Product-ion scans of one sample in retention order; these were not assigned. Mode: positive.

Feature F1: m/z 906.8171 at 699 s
904.570 12
903.567 9
772.840 9
770.853 23
749.822 6
703.858 6
702.858 11
679.447 7
635.881 9
634.872 20
539.239 6
498.901 10
488.524 7
430.918 19
383.196 7
371.280 6
363.929 7
362.924 21
359.857 6
321.088 7
282.259 6
249.157 6
227.949 13
226.952 100
195.103 8
158.964 14
149.810 6
100.108 6

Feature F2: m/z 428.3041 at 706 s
428.307 100
426.470 2
426.389 2
425.285 1
419.346 2
359.215 2
358.210 5
357.218 5
356.214 9
342.198 2
318.175 2
316.180 2
311.288 2
294.937 2
285.123 5
240.161 2
227.952 3
226.951 21
226.897 1
171.058 2
170.051 3
169.059 3
168.057 7
158.964 6
149.947 1
147.121 1
142.937 1
134.097 9

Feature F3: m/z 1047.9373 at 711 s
537.474 11
536.569 3
536.471 44
535.468 100
362.926 3
226.952 9

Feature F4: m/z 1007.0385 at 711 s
907.833 3
891.828 4
831.841 4
735.516 6
702.873 5
566.894 7
556.784 4
536.465 5
535.477 4
519.850 4
499.894 3
496.574 5
496.310 4
495.568 45
494.564 100
494.473 4
472.908 3
466.542 4
466.481 3
458.018 4
430.918 6
363.939 4
362.928 10
291.284 5
283.937 3
270.865 5
226.950 32
120.986 3

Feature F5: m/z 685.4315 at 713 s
685.437 100
664.455 1

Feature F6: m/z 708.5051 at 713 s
708.509 73
706.711 7
705.812 7
705.706 15
705.482 8
704.700 6
704.452 5
665.465 7
664.457 16
663.449 75
609.425 5
609.388 5
608.399 7
607.390 23
553.332 9
552.332 13
551.325 62
533.313 4
497.272 11
496.265 35
495.267 100
440.200 8
439.201 12
404.915 5
383.141 7
371.161 6
336.945 5
226.950 9

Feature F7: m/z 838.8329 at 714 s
789.612 9
770.845 10
704.862 15
702.927 10
702.866 29
671.311 9
635.897 11
587.548 9
566.884 28
499.921 10
498.908 26
478.294 9
469.931 14
447.369 9
430.911 77
362.929 38
338.079 9
294.933 17
226.950 100
225.015 10
205.827 9
176.130 10
175.117 9
174.110 11
173.078 35
158.985 10
158.962 25
158.114 9

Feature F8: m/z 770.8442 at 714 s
770.842 14
766.520 12
707.633 9
704.457 9
703.452 12
702.861 11
634.870 29
598.252 8
569.407 9
566.886 15
552.332 9
498.903 33
447.900 9
431.920 12
430.917 42
430.286 12
430.116 8
371.066 9
363.937 9
362.923 13
299.273 8
265.962 9
226.951 100
206.092 9
173.150 9
158.964 40
111.091 9
108.079 43

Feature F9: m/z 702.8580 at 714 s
700.209 9
700.004 16
699.487 14
698.987 16
669.972 9
663.456 13
654.043 9
607.391 18
566.883 37
551.329 11
547.060 9
517.426 10
498.904 31
495.262 39
494.574 9
489.435 8
430.912 100
383.146 9
362.925 65
359.869 9
320.322 8
309.316 10
294.943 9
271.311 11
226.953 96
175.038 9
158.965 33
104.997 9

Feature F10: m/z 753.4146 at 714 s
753.418 6
750.709 5
750.630 5
713.383 6
712.387 18
711.380 20
710.376 11
709.380 20
696.356 5
692.411 6
687.447 12
686.440 57
685.434 100
684.250 5
622.774 6
564.441 6
556.751 5
515.381 5
469.931 5
442.877 5
420.892 5
419.240 5
313.122 6
273.222 5
226.954 11
201.120 5
172.036 5
158.970 5

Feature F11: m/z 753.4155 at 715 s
753.424 10
751.526 4
750.662 4
726.461 4
712.385 4
711.374 21
710.381 12
709.384 13
687.439 11
686.440 47
685.538 3
685.434 100
671.689 3
665.457 5
560.778 3
430.915 4
406.936 3
362.924 6
226.952 3
94.065 6
93.055 4

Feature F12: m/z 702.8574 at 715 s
702.850 9
700.551 8
699.989 13
699.492 12
696.817 8
669.463 8
663.455 41
634.878 10
607.397 8
570.262 8
566.891 16
551.326 11
545.678 9
540.872 8
498.893 25
495.268 25
439.187 13
432.921 12
431.920 23
430.915 100
383.131 9
363.938 14
362.925 44
297.952 8
294.939 14
227.948 14
226.949 67
158.964 43

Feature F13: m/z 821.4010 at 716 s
819.601 10
818.578 5
818.100 5
726.471 8
708.337 5
688.433 6
688.163 5
687.437 8
686.441 40
685.435 100
685.359 5
536.576 5
452.782 6
428.228 5
391.189 5
388.851 6
227.953 5
226.953 13
189.085 5
164.143 9
163.125 7
161.106 25
160.076 5
157.105 5
157.082 5
146.116 5
144.084 5
136.109 5

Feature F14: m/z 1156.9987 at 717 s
1153.787 5
1089.935 5
1034.253 4
856.869 5
826.037 5
688.922 5
686.410 4
685.439 5
638.069 5
612.102 5
574.281 5
552.332 6
543.207 4
512.733 4
498.894 11
496.575 12
495.568 44
494.566 100
489.404 4
466.542 5
407.960 5
390.757 6
346.036 5
265.955 4
228.230 5
226.950 25
158.966 5
99.087 5

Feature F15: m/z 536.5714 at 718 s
536.574 100
534.417 1
533.326 2
532.862 2
532.509 2
532.321 2
520.574 2
520.517 2
477.294 2
460.398 2
454.779 2
434.254 2
430.917 2
394.701 2
336.928 2
326.341 1
319.027 1
285.297 5
284.294 11
282.313 2
282.275 6
271.036 2
265.974 2
264.270 1
238.195 2
237.130 2
158.964 2
153.834 2

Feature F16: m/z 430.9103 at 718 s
429.318 9
429.250 4
428.372 5
428.312 10
427.479 4
362.924 8
358.215 5
311.300 6
293.203 7
286.124 4
281.297 4
249.013 7
229.856 4
228.954 9
227.957 4
227.173 4
226.951 100
158.965 16
149.139 4
146.121 5
144.072 5
142.086 4
137.092 4
134.094 4
90.978 5

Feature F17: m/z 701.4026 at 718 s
701.408 79
698.984 10
698.488 10
680.694 7
676.764 8
566.884 10
500.912 6
499.917 7
498.902 13
495.273 7
432.930 7
431.924 9
430.915 69
430.847 6
424.325 6
366.899 6
362.927 17
358.142 6
357.130 8
279.199 6
248.244 8
243.939 6
233.166 7
226.951 100
211.033 6
158.964 33
148.923 6
90.980 6

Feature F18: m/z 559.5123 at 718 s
559.516 100
557.404 7
540.521 6
539.249 6
516.340 5
497.277 6
453.167 5
420.886 6
402.712 5
370.920 5
359.994 6
356.262 6
354.897 5
352.894 6
328.855 7
284.820 6
279.135 5
249.145 5
231.086 6
226.955 4
216.919 5
175.043 5
146.109 6
135.052 6

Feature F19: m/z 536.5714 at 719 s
536.576 100
534.569 2
533.846 1
533.544 1
533.327 2
527.570 1
496.398 1
495.554 1
492.548 2
482.534 1
408.483 2
285.298 3
284.291 12
282.283 6
277.041 1
270.309 1
267.964 1
260.106 1
253.217 2
240.266 1
237.195 2
234.767 1
226.953 3
223.138 2
173.134 1
158.149 1
153.122 1
102.090 2

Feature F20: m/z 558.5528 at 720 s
558.557 100
556.845 7
556.437 7
555.547 11
555.370 7
555.203 7
554.471 7
541.460 6
533.717 8
519.351 6
516.498 6
488.335 7
477.472 7
433.043 9
431.392 7
426.915 7
420.892 7
356.258 7
352.908 9
340.391 9
314.292 9
306.041 6
235.127 6
222.960 7
216.928 7
205.119 7
181.122 8
137.022 7

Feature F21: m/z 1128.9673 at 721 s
1111.771 4
1109.270 5
1030.288 5
989.216 7
888.959 5
855.826 4
846.484 5
828.607 4
783.846 4
722.047 5
676.841 6
634.279 5
583.858 4
579.486 6
566.887 6
563.312 4
515.878 8
470.893 5
469.544 5
468.539 7
467.534 27
466.534 100
430.912 15
362.924 5
319.197 5
226.951 8
178.874 4
158.969 4

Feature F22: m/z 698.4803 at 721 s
698.489 61
696.655 12
664.446 9
656.437 11
634.867 13
593.099 10
566.884 26
560.816 13
533.005 9
498.896 29
497.223 9
487.377 9
476.972 9
458.866 10
430.913 58
423.132 9
409.731 11
362.926 27
321.852 9
312.298 9
311.290 15
301.131 11
299.187 9
255.124 11
235.121 11
226.950 100
187.929 9
158.964 19

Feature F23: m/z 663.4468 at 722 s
663.455 44
661.616 100
661.442 33
660.559 13
660.519 10
651.354 10
607.393 14
551.390 11
551.334 16
524.357 12
496.260 12
495.264 25
485.235 11
461.248 10
440.203 12
439.257 10
439.205 14
430.919 39
362.927 34
320.860 14
311.306 10
244.929 11
230.923 10
226.952 51
220.188 13
217.101 11
158.963 19
130.162 10

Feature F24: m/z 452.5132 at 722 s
452.519 100
450.443 7
450.391 5
450.196 7
450.114 7
438.236 7
436.480 6
419.261 11
413.263 7
386.285 9
385.174 7
336.938 7
293.769 9
282.792 9
256.295 7
255.279 7
254.285 10
239.847 7
239.136 8
235.121 8
228.263 10
226.951 7
226.253 6
187.079 10
178.981 8
158.961 8

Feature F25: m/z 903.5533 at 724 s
903.566 21
770.849 33
702.874 32
648.923 9
634.869 14
626.278 11
625.257 16
614.784 11
607.257 13
566.885 17
565.252 22
545.153 9
522.581 9
498.906 16
469.914 9
466.540 10
462.369 10
431.916 10
430.914 21
371.158 9
362.924 37
294.937 20
272.141 10
227.951 13
226.951 100
201.097 11
158.966 17
104.106 10

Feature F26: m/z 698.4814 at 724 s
698.484 23
696.641 16
695.494 9
692.977 7
661.413 8
566.887 20
559.880 8
551.327 11
498.897 18
497.339 9
444.373 8
431.919 8
430.918 31
420.896 8
409.232 8
388.416 8
379.920 7
362.926 19
352.904 7
349.257 7
312.292 7
292.992 8
226.950 100
221.003 8
206.990 7
203.180 9
167.066 9
158.965 36

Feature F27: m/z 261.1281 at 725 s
261.132 100
259.286 8
259.153 10
259.122 7
258.270 7
224.136 7
190.898 7
180.985 9

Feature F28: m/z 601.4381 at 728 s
601.443 100
599.850 7
599.540 8
599.380 7
599.132 12
598.398 9
572.332 7
566.891 10
558.552 13
520.427 6
486.365 9
471.341 9
465.172 7
463.928 6
432.921 10
430.910 21
364.933 8
362.923 35
348.291 7
294.939 20
227.949 6
226.950 56
208.956 6
208.143 6
175.075 6
166.108 6
158.962 20
133.084 6

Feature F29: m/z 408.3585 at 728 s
408.362 100
406.723 7
406.290 6
406.241 7
405.160 7
371.161 6
356.172 9
340.142 7
336.261 9
327.312 6
323.261 14
322.316 7
322.251 37
307.185 7
282.290 8
271.127 8
226.953 16
135.121 8
122.096 7
119.081 8

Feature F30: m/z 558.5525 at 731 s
558.557 100
556.521 7
555.831 4
555.296 5
518.707 4
515.372 5
497.396 5
480.416 4
420.875 6
375.233 4
357.257 5
354.985 6
352.899 4
348.120 4
346.206 5
341.347 5
340.366 5
330.837 4
292.961 5
243.290 5
240.927 5
226.951 5
202.092 5
193.071 6
188.000 4
159.111 4
158.966 6
90.980 4

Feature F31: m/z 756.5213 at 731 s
756.526 100
754.731 32
754.645 30
753.770 22
737.584 21
732.480 21
713.367 25
712.394 39
690.322 25
685.661 22
685.416 27
664.446 27
562.429 22
498.662 26
472.981 24
472.899 23
424.263 21
417.217 23
362.927 26
321.166 23
265.966 22
227.952 21
226.948 30
209.037 28
177.119 24
158.964 21
146.112 39
118.047 29

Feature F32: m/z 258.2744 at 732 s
258.275 85
256.298 100
256.266 37
243.051 41
178.984 29
67.041 41

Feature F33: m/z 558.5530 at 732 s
558.556 100
556.587 6
556.522 7
555.585 6
555.337 7
524.379 7
506.264 6
466.873 6
457.320 7
447.900 6
380.731 7
361.381 6
356.258 6
352.891 12
328.321 5
323.987 6
323.357 7
323.231 5
313.330 6
254.212 6
243.939 5
226.950 10
218.922 7
216.931 6
214.114 7
201.086 5
158.963 6
121.010 7

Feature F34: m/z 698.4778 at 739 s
698.480 30
696.651 14
696.491 9
695.982 10
695.751 8
669.453 9
634.864 12
629.447 8
566.890 49
560.901 9
553.418 8
550.977 8
498.900 18
496.284 11
459.340 8
448.334 9
442.366 8
432.332 8
430.915 68
362.927 13
311.294 8
310.304 8
294.938 23
226.951 100
164.108 10
163.032 10
158.964 15
122.096 8

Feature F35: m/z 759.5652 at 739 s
759.568 93
758.029 48
757.702 13
757.656 9
757.530 50
757.447 12
757.028 91
756.525 100
755.822 9
755.123 8
728.007 8
648.446 12
647.450 32
556.926 8
523.596 8
522.605 13
490.879 8
490.383 7
488.873 8
430.911 20
405.986 8
362.930 9
352.885 8
321.249 9
310.921 9
226.952 18
181.053 9
129.982 8

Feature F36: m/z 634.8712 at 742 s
632.635 10
632.470 12
631.617 17
616.327 13
598.411 12
569.310 12
556.850 10
503.233 9
498.895 18
493.583 8
483.530 11
439.320 9
432.921 11
431.911 21
430.910 97
362.925 76
296.985 10
294.945 19
283.321 8
282.283 10
280.111 8
270.309 9
269.302 9
234.999 9
226.950 100
224.046 11
169.094 10
158.965 73

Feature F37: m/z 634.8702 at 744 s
634.871 7
633.116 6
632.527 6
599.875 7
585.514 6
577.270 6
522.527 6
510.565 11
498.894 10
486.885 6
482.530 13
431.917 8
431.352 7
430.913 46
371.158 7
363.931 11
362.926 79
297.046 7
294.941 6
253.876 6
252.872 6
226.950 100
215.088 6
184.886 6
159.971 13
158.963 35
125.137 6
57.955 7

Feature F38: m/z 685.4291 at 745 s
685.435 100
683.657 3
683.433 13
682.748 3
681.583 5
645.011 3
608.887 3
572.585 3
553.222 4
548.411 3
528.293 3
498.899 5
483.016 3
456.376 3
437.978 3
430.912 7
425.297 4
416.003 3
367.929 3
332.957 3
258.146 3
239.114 3
227.961 3
226.952 8
206.890 3
185.135 4
158.963 3
146.117 3

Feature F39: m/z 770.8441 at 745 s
770.853 26
767.612 7
702.861 15
634.880 17
568.943 7
568.900 8
566.888 35
498.901 62
494.565 7
438.878 8
436.942 7
431.319 10
430.912 45
362.927 27
302.145 7
297.187 7
296.169 7
294.940 18
292.101 7
279.129 7
271.164 9
242.927 7
227.957 8
226.952 100
163.062 9
160.869 7
158.964 45
108.078 7

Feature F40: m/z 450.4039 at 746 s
450.408 100
448.393 7
447.288 4
406.311 6
385.171 4
382.263 5
381.297 6
380.336 5
379.320 5
378.315 4
377.326 9
336.259 6
315.224 5
296.327 8
294.189 5
259.027 6
244.923 5
243.933 5
235.137 5
226.950 4
221.110 7
189.066 9
173.135 6
158.972 7
134.096 18

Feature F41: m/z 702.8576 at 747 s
699.468 19
698.990 12
665.945 8
662.985 7
651.867 8
642.637 7
634.876 11
609.009 7
566.885 12
499.930 8
498.895 13
432.907 7
432.336 7
431.947 7
431.911 17
430.961 9
430.912 100
428.208 8
389.271 7
379.067 7
363.923 11
362.926 30
299.194 6
298.025 7
226.951 98
216.922 6
172.959 6
158.965 54

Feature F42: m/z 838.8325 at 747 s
838.834 18
806.529 6
771.846 9
770.855 9
703.866 10
702.863 34
635.868 6
634.951 6
634.868 34
586.439 7
568.892 8
566.886 26
499.888 6
498.895 12
485.547 6
430.911 25
379.924 6
367.280 6
362.923 37
353.102 8
292.189 6
291.190 7
277.907 6
257.156 5
227.951 9
226.951 100
159.967 7
158.962 25

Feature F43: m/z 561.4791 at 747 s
561.484 100
559.607 6
559.560 20
559.506 23
559.459 8
558.557 20
544.238 6
537.337 6
521.736 6
521.272 7
519.791 6
507.572 7
465.408 5
426.961 6
420.872 7
366.834 6
357.905 6
357.149 6
352.837 6
297.341 5
284.286 5
281.304 6
256.977 7
231.132 5
227.948 5
190.906 6
158.963 17
90.972 6

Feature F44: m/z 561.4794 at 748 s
561.482 100
559.513 10
559.377 5
558.608 4
558.558 10
535.291 3
532.399 4
506.573 3
503.898 4
503.478 3
503.441 5
502.220 4
493.017 3
435.806 4
430.906 4
422.858 3
413.146 3
398.021 4
364.931 4
358.161 3
352.896 4
294.938 5
285.310 5
284.293 4
250.205 5
226.954 7
218.925 3
172.120 4

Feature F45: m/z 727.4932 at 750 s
727.489 28
725.626 11
688.442 13
686.436 47
685.828 10
685.431 100
660.794 9
592.382 10
570.401 9
494.587 8
463.366 10
460.377 10
456.844 12
430.918 13
429.832 8
389.703 9
364.220 8
362.928 19
357.153 9
354.881 9
317.912 9
263.100 8
249.915 8
226.950 23
216.916 9
192.140 8
185.092 8
61.057 8

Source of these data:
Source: Cyanobacteria
Acquired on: maXis
Preparation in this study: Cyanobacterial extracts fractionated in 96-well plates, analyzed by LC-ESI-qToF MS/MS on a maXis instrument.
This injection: method: LC-ESI-qToF MS/MS, maXis
Dataset: Cyanobacteria
MassIVE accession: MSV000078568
